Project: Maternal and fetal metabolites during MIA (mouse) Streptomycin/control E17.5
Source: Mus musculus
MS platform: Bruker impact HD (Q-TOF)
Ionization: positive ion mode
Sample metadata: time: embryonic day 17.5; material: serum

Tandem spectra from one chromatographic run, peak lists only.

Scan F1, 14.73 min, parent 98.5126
S (33-100%):
87.005 / 96.010 / 97.011
M (8-33%):
88.007 / 95.013
W (0-8%):
77.000 / 78.003 / 89.001 / 90.961 / 95.031

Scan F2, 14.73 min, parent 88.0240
S (33-100%):
76.872 / 86.007
M (8-33%):
74.998

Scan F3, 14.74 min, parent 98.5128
S (33-100%):
87.004 / 96.010 / 97.009
M (8-33%):
86.985 / 88.006 / 90.949
W (0-8%):
87.086

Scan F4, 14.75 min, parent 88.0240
S (33-100%):
77.998 / 86.010

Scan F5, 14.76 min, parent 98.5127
S (33-100%):
87.004 / 96.010
M (8-33%):
78.004 / 87.078 / 97.013
W (0-8%):
89.001 / 90.948

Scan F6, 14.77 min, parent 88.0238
S (33-100%):
76.934 / 77.999 / 86.009 / 88.022

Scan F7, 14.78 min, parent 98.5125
S (33-100%):
87.004 / 96.010
M (8-33%):
86.007 / 90.948 / 97.010
W (0-8%):
74.954 / 77.001 / 88.006 / 89.010 / 95.011

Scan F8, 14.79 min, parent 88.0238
S (33-100%):
78.003 / 82.000 / 82.998 / 86.006 / 88.024

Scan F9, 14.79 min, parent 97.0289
S (33-100%):
87.006 / 95.013

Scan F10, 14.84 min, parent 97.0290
S (33-100%):
87.005
M (8-33%):
86.983
W (0-8%):
78.000 / 86.008 / 95.011

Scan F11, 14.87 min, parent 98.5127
S (33-100%):
87.005 / 96.009
M (8-33%):
78.000
W (0-8%):
90.949 / 97.008

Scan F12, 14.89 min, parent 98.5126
S (33-100%):
87.005 / 96.010
M (8-33%):
77.998 / 86.010
W (0-8%):
95.013 / 97.012

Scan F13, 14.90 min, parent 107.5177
S (33-100%):
86.008 / 95.012 / 96.010 / 98.014
M (8-33%):
77.001 / 84.015 / 104.009

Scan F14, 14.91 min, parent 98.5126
S (33-100%):
87.005 / 96.010
M (8-33%):
95.012
W (0-8%):
78.000 / 97.011

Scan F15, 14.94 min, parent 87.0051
S (33-100%):
87.004
M (8-33%):
78.000 / 84.963
W (0-8%):
74.936

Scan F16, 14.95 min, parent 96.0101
S (33-100%):
87.005 / 96.011
M (8-33%):
90.948
W (0-8%):
81.941 / 86.007

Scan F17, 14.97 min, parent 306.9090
S (33-100%):
253.881
M (8-33%):
84.961 / 111.869 / 177.860 / 180.889 / 213.887 / 215.900 / 235.871 / 237.887 / 241.879 / 245.897 / 255.882 / 261.178 / 261.883 / 264.879 / 271.890 / 276.893 / 281.876 / 282.882 / 285.877 / 305.228
W (0-8%):
197.897 / 219.879 / 239.883 / 258.887 / 261.850 / 275.882 / 296.924

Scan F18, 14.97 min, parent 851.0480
S (33-100%):
675.977 / 808.006
M (8-33%):
77.022 / 92.028 / 173.996 / 222.947 / 234.960 / 236.964 / 245.917 / 246.927 / 258.917 / 299.931 / 318.833 / 319.746 / 336.808 / 382.716 / 388.979 / 431.954 / 543.967 / 564.942 / 573.971 / 584.222 / 628.437 / 694.007 / 790.550 / 807.282 / 809.002 / 809.060

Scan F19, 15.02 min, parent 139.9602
S (33-100%):
97.970 / 113.965 / 131.975
M (8-33%):
85.946 / 98.072 / 99.950 / 107.021 / 113.932 / 115.948 / 115.965 / 116.974 / 117.945 / 125.964 / 133.977 / 135.963 / 136.953
W (0-8%):
128.946 / 129.983

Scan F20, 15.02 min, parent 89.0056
S (33-100%):
87.005
M (8-33%):
78.001
